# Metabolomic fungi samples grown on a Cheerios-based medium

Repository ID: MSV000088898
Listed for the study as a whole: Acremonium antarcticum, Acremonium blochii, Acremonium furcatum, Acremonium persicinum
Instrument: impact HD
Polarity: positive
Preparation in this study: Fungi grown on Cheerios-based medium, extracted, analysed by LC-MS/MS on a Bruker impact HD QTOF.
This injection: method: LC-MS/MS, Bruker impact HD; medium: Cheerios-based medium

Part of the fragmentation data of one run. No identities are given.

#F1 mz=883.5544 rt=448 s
strong (>30%): 883.5530
medium (5-30%): 881.5388
weak (<5%): 123.0426 137.0581 179.0691 181.0856 197.0801 209.0780 237.1104 255.1230 265.1028 267.1192 295.1504 427.2343 443.2299 481.2596 827.4949 828.4928

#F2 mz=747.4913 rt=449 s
strong (>30%): 747.5021
medium (5-30%): 745.4864
weak (<5%): 123.0427 137.0601 163.0408 195.1014 255.1204 297.0780 325.1439 353.1425 375.3084 376.3075 385.1798 387.1972 617.3591 688.5295 691.4375 692.4363

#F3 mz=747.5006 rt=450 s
strong (>30%): 747.5011
medium (5-30%): 745.4845
weak (<5%): 123.0435 181.0832 197.0794 554.4078 636.4030 688.5100 689.4169 689.5157 691.4389 692.4445 693.4570 744.5304

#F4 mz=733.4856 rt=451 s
strong (>30%): 733.4865
medium (5-30%): 279.0870 297.1001 561.3369 673.4667 674.4654 730.5229 731.5254
weak (<5%): 123.0431 207.1021 233.0813 235.0945 251.0922 261.0759 280.0919 353.1598 621.3610 675.4647

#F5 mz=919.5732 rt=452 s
strong (>30%): 919.5728
weak (<5%): 863.5099 864.5102 916.6108 917.6128

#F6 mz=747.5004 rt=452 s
strong (>30%): 747.5001
medium (5-30%): 745.4857
weak (<5%): 197.0783 688.5125 689.4265 691.4399 692.4393 693.4483

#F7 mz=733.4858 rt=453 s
strong (>30%): 733.4847
medium (5-30%): 233.0823 239.0939 251.0934 261.0801 279.0873 297.0978 353.1635 673.4635 674.4659 730.5184 731.5282
weak (<5%): 123.0434 137.0576 181.0844 207.1001 215.0703 561.3400

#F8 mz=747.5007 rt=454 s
strong (>30%): 747.5006
medium (5-30%): 745.4857
weak (<5%): 123.0426 195.0987 197.0800 209.0802 237.1098 251.0916 255.1237 329.1569 385.1840 617.3658 689.4188 691.4402 692.4393 693.4503 744.5382 745.5760

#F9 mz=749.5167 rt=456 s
strong (>30%): 747.5020 749.5172
weak (<5%): 123.0421 137.0582 197.0824 255.1206 329.1565 619.3796 691.4374 692.4509 693.4589 694.4589 746.4967 747.3784

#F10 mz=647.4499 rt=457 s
strong (>30%): 647.4496
medium (5-30%): 535.3239 536.3304
weak (<5%): 123.0424 137.0574 179.1052 195.0997 197.0799 209.0804 211.0915 237.1136 313.1602 329.1609 341.1597 423.2034 537.3364 645.4783 645.5366

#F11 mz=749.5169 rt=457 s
strong (>30%): 747.5012 749.5173
medium (5-30%): 251.0926
weak (<5%): 123.0436 197.0790 205.0865 223.0963 233.0828 252.0956 269.1043 463.2255 575.3564 635.3764 687.4842 688.4937 691.4412 693.4534 694.4576

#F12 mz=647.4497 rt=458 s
strong (>30%): 647.4500
medium (5-30%): 123.0422 137.0584 181.0845 195.0976 197.0814 209.0787 213.0784 255.1218 267.1218 329.1570 341.1601 477.3197 535.3251 536.3299 537.3420 589.4452 645.5028
